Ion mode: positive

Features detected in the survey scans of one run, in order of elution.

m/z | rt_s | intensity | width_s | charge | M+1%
273.173 | 1014 | 3.9e1 | 4 | - | -
649.653 | 1014 | 2.5e1 | 3 | - | -
512.515 | 1014 | 2.3e1 | 5 | - | -
584.515 | 1014 | 1.5e1 | 5 | - | -
157.086 | 1014 | 1.2e1 | 7 | - | -
149.930 | 1014 | 9.1e0 | 3 | - | -
624.644 | 1014 | 3.9e1 | 9 | - | -
469.926 | 1014 | 2.8e1 | 13 | - | -
686.649 | 1014 | 2.2e1 | 8 | - | -
589.548 | 1014 | 1.7e1 | 7 | - | -
705.717 | 1014 | 1.1e1 | 4 | - | -
638.648 | 1015 | 3.3e1 | 7 | - | -
621.454 | 1015 | 3.1e1 | 7 | - | -
680.702 | 1015 | 3.1e1 | 5 | - | -
607.608 | 1015 | 3.1e1 | 3 | - | -
574.545 | 1015 | 2.9e1 | 4 | - | -
533.486 | 1015 | 2.0e1 | 6 | - | -
527.538 | 1015 | 1.8e1 | 2 | - | -
359.240 | 1015 | 1.6e1 | 3 | - | -
586.533 | 1015 | 1.6e1 | 5 | - | -
612.653 | 1015 | 1.2e1 | 3 | - | -
259.154 | 1015 | 1.1e1 | 6 | - | -
620.623 | 1015 | 4.9e1 | 5 | - | -
602.568 | 1015 | 3.9e1 | 3 | - | -
548.518 | 1015 | 3.4e1 | 7 | - | -
674.659 | 1015 | 2.7e1 | 6 | - | -
600.553 | 1015 | 2.7e1 | 4 | - | -
566.873 | 1015 | 1.6e1 | 4 | - | -
715.707 | 1015 | 1.0e1 | 4 | - | -
650.657 | 1016 | 4.2e1 | 6 | - | -
304.973 | 1016 | 3.1e1 | 6 | - | -
146.981 | 1016 | 2.6e1 | 4 | - | -
553.559 | 1016 | 2.3e1 | 5 | - | -
591.582 | 1016 | 2.2e1 | 5 | - | -
690.685 | 1016 | 2.2e1 | 7 | - | -
102.093 | 1016 | 1.5e1 | 4 | - | -
566.574 | 1016 | 4.9e1 | 5 | - | -
642.595 | 1016 | 2.7e1 | 6 | - | -
443.340 | 1016 | 2.7e1 | 6 | - | -
565.560 | 1016 | 2.5e1 | 4 | - | -
539.543 | 1016 | 1.8e1 | 8 | - | -
111.023 | 1016 | 1.6e1 | 6 | - | -
537.920 | 1016 | 1.2e1 | 4 | - | -
171.150 | 1016 | 1.1e1 | 9 | - | -
568.576 | 1017 | 4.3e1 | 5 | - | -
575.422 | 1017 | 1.9e1 | 5 | - | -
577.559 | 1017 | 1.7e1 | 4 | - | -
712.687 | 1017 | 1.6e1 | 8 | - | -
541.426 | 1017 | 1.2e1 | 5 | - | -
604.589 | 1017 | 4.5e1 | 4 | - | -
538.529 | 1017 | 4.1e1 | 9 | - | -
576.547 | 1017 | 3.5e1 | 3 | - | -
522.505 | 1017 | 3.2e1 | 6 | - | -
609.622 | 1017 | 3.1e1 | 8 | - | -
542.562 | 1017 | 2.1e1 | 4 | - | -
665.685 | 1017 | 1.5e1 | 8 | - | -
625.659 | 1017 | 1.4e1 | 6 | - | -
569.855 | 1017 | 1.4e1 | 3 | - | -
469.932 | 1018 | 2.7e1 | 4 | - | -
623.641 | 1018 | 2.4e1 | 4 | - | -
653.677 | 1018 | 1.3e1 | 4 | - | -
430.923 | 1018 | 3.1e1 | 7 | - | -
534.508 | 1018 | 2.7e1 | 4 | - | -
570.609 | 1018 | 1.9e1 | 7 | - | -
626.661 | 1018 | 1.6e1 | 5 | - | -
505.440 | 1018 | 1.5e1 | 4 | - | -
523.504 | 1019 | 1.9e1 | 13 | - | -
673.649 | 1019 | 1.7e1 | 5 | - | -
715.184 | 1019 | 1.1e1 | 7 | - | -
406.328 | 1019 | 4.7e1 | 3 | - | -
229.142 | 1019 | 3.5e1 | 16 | - | -
338.884 | 1019 | 3.4e1 | 3 | - | -
697.665 | 1019 | 3.0e1 | 4 | - | -
551.537 | 1019 | 2.5e1 | 8 | - | -
698.664 | 1019 | 2.5e1 | 4 | - | -
651.673 | 1019 | 2.3e1 | 7 | - | -
496.490 | 1019 | 2.1e1 | 8 | - | -
716.711 | 1019 | 1.6e1 | 7 | - | -
779.501 | 1019 | 1.1e1 | 5 | - | -
596.615 | 1020 | 5.0e1 | 5 | - | -
251.186 | 1020 | 4.9e1 | 4 | - | -
618.597 | 1020 | 4.5e1 | 7 | - | -
583.597 | 1020 | 2.9e1 | 6 | - | -
508.483 | 1020 | 2.2e1 | 6 | - | -
584.522 | 1020 | 2.1e1 | 4 | - | -
526.535 | 1020 | 3.1e1 | 7 | - | -
581.580 | 1020 | 2.9e1 | 8 | - | -
391.288 | 1020 | 2.4e1 | 3 | - | -
649.652 | 1020 | 2.2e1 | 7 | - | -
124.088 | 1020 | 1.0e1 | 9 | - | -
644.608 | 1021 | 3.3e1 | 4 | - | -
508.498 | 1021 | 2.9e1 | 6 | - | -
102.130 | 1021 | 2.5e1 | 8 | - | -
630.608 | 1021 | 3.6e1 | 8 | - | -
621.444 | 1021 | 3.5e1 | 6 | - | -
672.654 | 1021 | 3.0e1 | 12 | - | -
136.023 | 1021 | 1.5e1 | 10 | - | -
821.531 | 1021 | 1.4e1 | 7 | - | -
678.706 | 1022 | 3.3e1 | 6 | - | -
427.298 | 1022 | 2.8e1 | 8 | - | -
506.469 | 1022 | 2.1e1 | 4 | - | -
659.624 | 1022 | 2.7e1 | 6 | - | -
103.959 | 1022 | 2.3e1 | 7 | - | -
547.502 | 1022 | 2.2e1 | 6 | - | -
515.361 | 1022 | 2.1e1 | 4 | - | -
471.341 | 1022 | 2.0e1 | 11 | - | -
355.286 | 1022 | 1.5e1 | 5 | - | -
595.608 | 1023 | 3.9e1 | 4 | - | -
524.522 | 1023 | 3.6e1 | 4 | - | -
443.334 | 1023 | 3.1e1 | 6 | - | -
614.547 | 1023 | 2.7e1 | 4 | - | -
628.574 | 1023 | 2.6e1 | 5 | - | -
605.576 | 1023 | 2.5e1 | 3 | - | -
549.522 | 1023 | 2.3e1 | 9 | - | -
639.656 | 1023 | 2.2e1 | 8 | - | -
624.637 | 1023 | 4.5e1 | 7 | - | -
686.663 | 1023 | 3.2e1 | 8 | - | -
565.552 | 1023 | 3.1e1 | 16 | - | -
512.520 | 1023 | 2.8e1 | 8 | - | -
586.533 | 1023 | 2.5e1 | 3 | - | -
631.599 | 1023 | 2.3e1 | 3 | - | -
530.838 | 1023 | 2.2e1 | 5 | - | -
588.555 | 1024 | 3.5e1 | 20 | - | -
600.553 | 1024 | 2.9e1 | 10 | - | -
732.736 | 1024 | 1.5e1 | 7 | - | -
710.670 | 1024 | 1.4e1 | 6 | - | -
259.157 | 1024 | 1.4e1 | 6 | - | -
770.843 | 1024 | 1.2e1 | 5 | - | -
664.666 | 1024 | 4.8e1 | 3 | - | -
676.673 | 1024 | 4.0e1 | 7 | - | -
647.628 | 1024 | 2.9e1 | 7 | - | -
521.487 | 1024 | 2.5e1 | 7 | - | -
498.506 | 1024 | 2.2e1 | 14 | - | -
605.909 | 1024 | 1.8e1 | 4 | - | -
657.608 | 1024 | 1.6e1 | 8 | - | -
568.467 | 1024 | 9.5e0 | 5 | - | -
554.561 | 1025 | 3.9e1 | 4 | - | -
628.586 | 1025 | 3.4e1 | 5 | - | -
102.127 | 1025 | 3.2e1 | 17 | - | -
621.625 | 1025 | 3.1e1 | 8 | - | -
642.607 | 1025 | 2.5e1 | 8 | - | -
541.551 | 1025 | 1.7e1 | 5 | - | -
504.454 | 1025 | 1.5e1 | 7 | - | -
630.596 | 1025 | 4.8e1 | 20 | - | -
859.618 | 1025 | 4.3e1 | 11 | - | -
700.684 | 1025 | 2.5e1 | 10 | - | -
661.646 | 1025 | 2.3e1 | 5 | - | -
555.573 | 1025 | 2.2e1 | 17 | - | -
687.684 | 1025 | 2.0e1 | 7 | - | -
532.485 | 1025 | 1.9e1 | 4 | - | -
528.553 | 1025 | 1.8e1 | 3 | - | -
173.082 | 1025 | 1.1e1 | 5 | - | -
581.590 | 1026 | 3.1e1 | 7 | - | -
583.603 | 1026 | 2.8e1 | 7 | - | -
275.168 | 1026 | 1.7e1 | 4 | - | -
519.470 | 1026 | 1.6e1 | 4 | - | -
629.601 | 1026 | 1.5e1 | 4 | - | -
720.745 | 1026 | 1.5e1 | 6 | - | -
570.596 | 1026 | 2.9e1 | 8 | - | -
1104.764 | 1026 | 2.3e1 | 4 | - | -
617.585 | 1026 | 2.1e1 | 7 | - | -
355.291 | 1026 | 2.1e1 | 3 | - | -
561.512 | 1026 | 1.9e1 | 6 | - | -
698.662 | 1026 | 1.7e1 | 4 | - | -
485.356 | 1026 | 1.5e1 | 6 | - | -
530.846 | 1026 | 1.4e1 | 5 | - | -
692.720 | 1027 | 3.9e1 | 10 | - | -
619.607 | 1027 | 3.2e1 | 9 | - | -
508.487 | 1027 | 3.1e1 | 3 | - | -
496.486 | 1027 | 2.5e1 | 6 | - | -
492.457 | 1027 | 2.2e1 | 4 | - | -
508.938 | 1027 | 2.0e1 | 2 | - | -
566.896 | 1027 | 2.0e1 | 8 | - | -
741.894 | 1027 | 1.4e1 | 5 | - | -
568.590 | 1027 | 4.8e1 | 5 | - | -
391.290 | 1027 | 1.8e1 | 7 | - | -
712.687 | 1027 | 1.6e1 | 7 | - | -
525.537 | 1027 | 1.4e1 | 3 | - | -
124.090 | 1027 | 1.2e1 | 8 | - | -
621.612 | 1028 | 4.9e1 | 11 | - | -
685.661 | 1028 | 1.7e1 | 13 | - | -
752.515 | 1028 | 1.3e1 | 6 | - | -
593.584 | 1028 | 4.0e1 | 10 | - | -
526.528 | 1028 | 3.4e1 | 3 | - | -
469.933 | 1028 | 2.9e1 | 5 | - | -
685.216 | 1028 | 2.8e1 | 4 | - | -
544.491 | 1028 | 1.8e1 | 11 | - | -
555.583 | 1028 | 1.8e1 | 6 | - | -
696.644 | 1028 | 1.6e1 | 2 | - | -
464.408 | 1028 | 1.5e1 | 4 | - | -
170.099 | 1028 | 1.1e1 | 5 | - | -
576.547 | 1029 | 4.8e1 | 4 | 1 | 53
614.558 | 1029 | 3.3e1 | 5 | - | -
520.491 | 1029 | 2.9e1 | 4 | - | -
551.535 | 1029 | 2.9e1 | 15 | - | -
555.562 | 1029 | 2.5e1 | 5 | - | -
547.496 | 1029 | 2.0e1 | 5 | - | -
626.684 | 1029 | 1.9e1 | 5 | - | -
773.799 | 1029 | 1.4e1 | 5 | - | -
505.448 | 1029 | 1.0e1 | 6 | - | -
688.681 | 1029 | 3.8e1 | 17 | - | -
666.684 | 1029 | 3.5e1 | 3 | - | -
649.649 | 1029 | 2.9e1 | 11 | - | -
702.690 | 1029 | 2.7e1 | 5 | - | -
670.626 | 1029 | 2.7e1 | 9 | - | -
586.539 | 1029 | 2.5e1 | 4 | - | -
422.348 | 1029 | 2.4e1 | 7 | - | -
563.542 | 1029 | 2.4e1 | 10 | - | -
706.720 | 1029 | 2.3e1 | 6 | - | -
339.351 | 1029 | 2.1e1 | 6 | - | -
634.891 | 1029 | 2.1e1 | 5 | - | -
488.382 | 1029 | 1.9e1 | 5 | - | -
702.874 | 1029 | 1.1e1 | 3 | - | -
684.205 | 1030 | 4.0e1 | 8 | - | -
510.501 | 1030 | 3.7e1 | 19 | - | -
686.206 | 1030 | 2.6e1 | 8 | - | -
670.639 | 1030 | 2.6e1 | 14 | - | -
860.608 | 1030 | 2.4e1 | 3 | - | -
103.956 | 1030 | 2.2e1 | 7 | - | -
508.949 | 1030 | 1.9e1 | 6 | - | -
576.413 | 1030 | 1.5e1 | 4 | - | -
684.215 | 1030 | 3.8e1 | 6 | - | -
619.596 | 1030 | 3.6e1 | 3 | - | -
605.580 | 1030 | 3.2e1 | 6 | - | -
699.224 | 1030 | 1.9e1 | 4 | - | -
700.247 | 1030 | 1.6e1 | 4 | - | -
102.092 | 1030 | 1.5e1 | 8 | - | -
838.866 | 1030 | 9.1e0 | 5 | - | -
607.603 | 1031 | 4.3e1 | 9 | - | -
630.598 | 1031 | 4.2e1 | 6 | 1 | 57
674.665 | 1031 | 4.2e1 | 10 | - | -
635.642 | 1031 | 3.0e1 | 6 | - | -
647.648 | 1031 | 2.7e1 | 8 | - | -
714.687 | 1031 | 2.3e1 | 8 | - | -
537.913 | 1031 | 2.2e1 | 12 | - | -
689.164 | 1031 | 1.9e1 | 6 | - | -
666.834 | 1031 | 1.6e1 | 2 | - | -
717.718 | 1031 | 1.3e1 | 6 | - | -
562.540 | 1031 | 4.5e1 | 20 | - | -
588.556 | 1031 | 3.8e1 | 4 | - | -
567.571 | 1031 | 3.6e1 | 19 | - | -
678.700 | 1031 | 3.4e1 | 5 | - | -
603.560 | 1031 | 2.8e1 | 11 | - | -
591.579 | 1031 | 2.7e1 | 4 | - | -
699.232 | 1031 | 2.1e1 | 5 | - | -
584.620 | 1031 | 1.9e1 | 5 | - | -
506.467 | 1031 | 1.9e1 | 3 | - | -
440.951 | 1031 | 1.5e1 | 3 | - | -
613.556 | 1031 | 1.4e1 | 4 | - | -
400.319 | 1031 | 1.2e1 | 3 | - | -
536.525 | 1032 | 4.7e1 | 5 | - | -
656.624 | 1032 | 3.4e1 | 16 | - | -
487.371 | 1032 | 3.3e1 | 8 | - | -
666.694 | 1032 | 3.3e1 | 4 | - | -
498.907 | 1032 | 2.7e1 | 5 | - | -
539.531 | 1032 | 2.3e1 | 4 | - | -
217.107 | 1032 | 1.9e1 | 3 | - | -
623.641 | 1033 | 3.7e1 | 3 | - | -
146.982 | 1033 | 3.0e1 | 7 | - | -
229.139 | 1033 | 2.9e1 | 3 | - | -
512.512 | 1033 | 2.9e1 | 6 | - | -
704.710 | 1033 | 2.9e1 | 13 | - | -
614.572 | 1033 | 2.6e1 | 9 | - | -
500.517 | 1033 | 1.5e1 | 4 | - | -
492.450 | 1033 | 1.5e1 | 4 | - | -
136.026 | 1033 | 1.2e1 | 7 | - | -
870.779 | 1033 | 9.1e0 | 4 | - | -
540.548 | 1033 | 4.4e1 | 24 | - | -
605.593 | 1033 | 3.3e1 | 9 | - | -
597.625 | 1033 | 3.1e1 | 3 | - | -
633.606 | 1033 | 2.8e1 | 4 | - | -
639.660 | 1033 | 2.7e1 | 10 | - | -
561.524 | 1033 | 1.8e1 | 5 | - | -
275.167 | 1033 | 1.4e1 | 4 | - | -
644.915 | 1033 | 1.2e1 | 9 | - | -
770.848 | 1033 | 1.1e1 | 3 | - | -
548.521 | 1034 | 4.5e1 | 29 | - | -
678.697 | 1034 | 3.7e1 | 15 | - | -
654.605 | 1034 | 3.2e1 | 3 | - | -
603.572 | 1034 | 2.6e1 | 10 | - | -
677.678 | 1034 | 2.5e1 | 12 | - | -
495.466 | 1034 | 1.8e1 | 4 | - | -
702.879 | 1034 | 1.6e1 | 6 | - | -
518.474 | 1034 | 1.6e1 | 3 | - | -
484.495 | 1034 | 1.6e1 | 8 | - | -
840.622 | 1034 | 1.0e1 | 5 | - | -
616.586 | 1034 | 4.7e1 | 5 | - | -
522.505 | 1034 | 3.7e1 | 22 | - | -
304.979 | 1034 | 3.5e1 | 9 | - | -
628.580 | 1034 | 2.8e1 | 6 | - | -
659.630 | 1034 | 2.6e1 | 10 | - | -
665.674 | 1034 | 2.6e1 | 7 | - | -
556.578 | 1034 | 2.3e1 | 6 | - | -
484.487 | 1034 | 2.0e1 | 5 | - | -
561.511 | 1034 | 2.0e1 | 12 | - | -
773.816 | 1034 | 1.9e1 | 16 | - | -
186.148 | 1034 | 1.6e1 | 4 | - | -
738.695 | 1034 | 1.6e1 | 7 | - | -
362.931 | 1035 | 4.4e1 | 15 | - | -
649.658 | 1035 | 3.6e1 | 7 | - | -
621.626 | 1035 | 3.4e1 | 3 | - | -
537.521 | 1035 | 2.5e1 | 8 | - | -
496.493 | 1035 | 2.2e1 | 4 | - | -
691.684 | 1035 | 2.0e1 | 3 | - | -
705.825 | 1035 | 1.3e1 | 2 | - | -
469.933 | 1035 | 4.8e1 | 16 | - | -
576.433 | 1035 | 1.2e1 | 5 | - | -
399.314 | 1036 | 4.7e1 | 10 | - | -
609.613 | 1036 | 4.6e1 | 20 | - | -
672.649 | 1036 | 4.1e1 | 7 | - | -
229.144 | 1036 | 4.0e1 | 3 | - | -
355.284 | 1036 | 2.5e1 | 15 | - | -
802.793 | 1036 | 2.3e1 | 9 | - | -
391.282 | 1036 | 1.8e1 | 8 | - | -
457.316 | 1036 | 1.6e1 | 5 | - | -
304.301 | 1036 | 1.3e1 | 9 | - | -
170.094 | 1036 | 1.2e1 | 6 | - | -
674.658 | 1036 | 4.1e1 | 7 | - | -
652.682 | 1036 | 3.7e1 | 3 | - | -
326.883 | 1036 | 3.1e1 | 4 | - | -
401.942 | 1036 | 2.9e1 | 15 | - | -
612.655 | 1036 | 1.8e1 | 4 | - | -
487.364 | 1037 | 4.2e1 | 12 | - | -
537.924 | 1037 | 3.3e1 | 11 | - | -
215.127 | 1037 | 3.2e1 | 9 | - | -
631.599 | 1037 | 2.2e1 | 5 | - | -
724.671 | 1037 | 1.8e1 | 8 | - | -
732.764 | 1037 | 1.5e1 | 5 | - | -
385.293 | 1037 | 1.4e1 | 8 | - | -
686.657 | 1037 | 3.8e1 | 12 | - | -
651.670 | 1037 | 2.5e1 | 4 | - | -
514.538 | 1037 | 2.1e1 | 7 | - | -
631.613 | 1037 | 2.0e1 | 5 | - | -
112.090 | 1037 | 1.7e1 | 2 | - | -
519.464 | 1037 | 1.5e1 | 3 | - | -
401.937 | 1038 | 3.3e1 | 6 | - | -
700.677 | 1038 | 2.6e1 | 3 | - | -
506.460 | 1038 | 2.5e1 | 9 | - | -
581.578 | 1038 | 3.3e1 | 11 | - | -
661.657 | 1038 | 2.9e1 | 14 | - | -
645.620 | 1038 | 2.5e1 | 13 | - | -
569.585 | 1038 | 2.1e1 | 4 | - | -
734.796 | 1038 | 2.0e1 | 6 | - | -
259.152 | 1038 | 1.4e1 | 6 | - | -
722.765 | 1038 | 1.0e1 | 5 | - | -
638.654 | 1039 | 4.4e1 | 6 | - | -
676.681 | 1039 | 4.4e1 | 6 | - | -
690.696 | 1039 | 2.9e1 | 5 | - | -
675.674 | 1039 | 2.7e1 | 10 | - | -
661.644 | 1039 | 2.5e1 | 9 | - | -
640.585 | 1039 | 2.3e1 | 3 | - | -
716.698 | 1039 | 2.1e1 | 6 | - | -
530.842 | 1039 | 1.9e1 | 4 | - | -
714.697 | 1039 | 1.7e1 | 6 | - | -
362.926 | 1039 | 3.7e1 | 8 | - | -
656.614 | 1039 | 3.0e1 | 3 | - | -
577.556 | 1039 | 2.9e1 | 5 | - | -
182.192 | 1039 | 2.8e1 | 12 | - | -
589.551 | 1039 | 2.2e1 | 5 | - | -
471.336 | 1039 | 2.1e1 | 4 | - | -
484.494 | 1039 | 1.7e1 | 8 | - | -
485.358 | 1039 | 1.1e1 | 2 | - | -
524.527 | 1040 | 3.8e1 | 5 | - | -
672.639 | 1040 | 2.9e1 | 6 | - | -
679.704 | 1040 | 2.3e1 | 4 | - | -
718.731 | 1040 | 2.2e1 | 4 | - | -
745.730 | 1040 | 1.2e1 | 4 | - | -
527.538 | 1040 | 1.0e1 | 4 | - | -
619.603 | 1040 | 3.4e1 | 3 | - | -
498.897 | 1040 | 2.7e1 | 5 | - | -
559.375 | 1040 | 1.6e1 | 5 | - | -
630.761 | 1040 | 1.1e1 | 6 | - | -
597.615 | 1041 | 3.5e1 | 7 | - | -
455.314 | 1041 | 3.2e1 | 9 | - | -
823.543 | 1041 | 2.8e1 | 7 | - | -
628.592 | 1041 | 2.6e1 | 5 | - | -
700.688 | 1041 | 2.6e1 | 4 | - | -
677.686 | 1041 | 2.0e1 | 3 | - | -
673.884 | 1041 | 2.0e1 | 5 | - | -
433.335 | 1041 | 1.8e1 | 9 | - | -
689.666 | 1041 | 1.8e1 | 5 | - | -
653.702 | 1041 | 1.6e1 | 6 | - | -
712.898 | 1041 | 9.1e0 | 5 | - | -
362.933 | 1041 | 4.3e1 | 4 | - | -
229.143 | 1041 | 3.9e1 | 12 | - | -
605.586 | 1041 | 3.4e1 | 13 | - | -
399.315 | 1041 | 3.0e1 | 5 | - | -
698.656 | 1041 | 2.5e1 | 4 | - | -
702.867 | 1041 | 1.9e1 | 6 | - | -
508.934 | 1041 | 1.8e1 | 5 | - | -
124.088 | 1041 | 1.4e1 | 12 | - | -
527.422 | 1041 | 1.1e1 | 5 | - | -
401.938 | 1042 | 4.2e1 | 7 | - | -
607.601 | 1042 | 4.1e1 | 7 | - | -
575.424 | 1042 | 2.4e1 | 6 | - | -
741.881 | 1042 | 2.2e1 | 9 | - | -
675.685 | 1042 | 1.9e1 | 6 | - | -
521.495 | 1042 | 1.8e1 | 13 | - | -
731.740 | 1042 | 1.7e1 | 4 | - | -
326.874 | 1042 | 1.6e1 | 3 | - | -
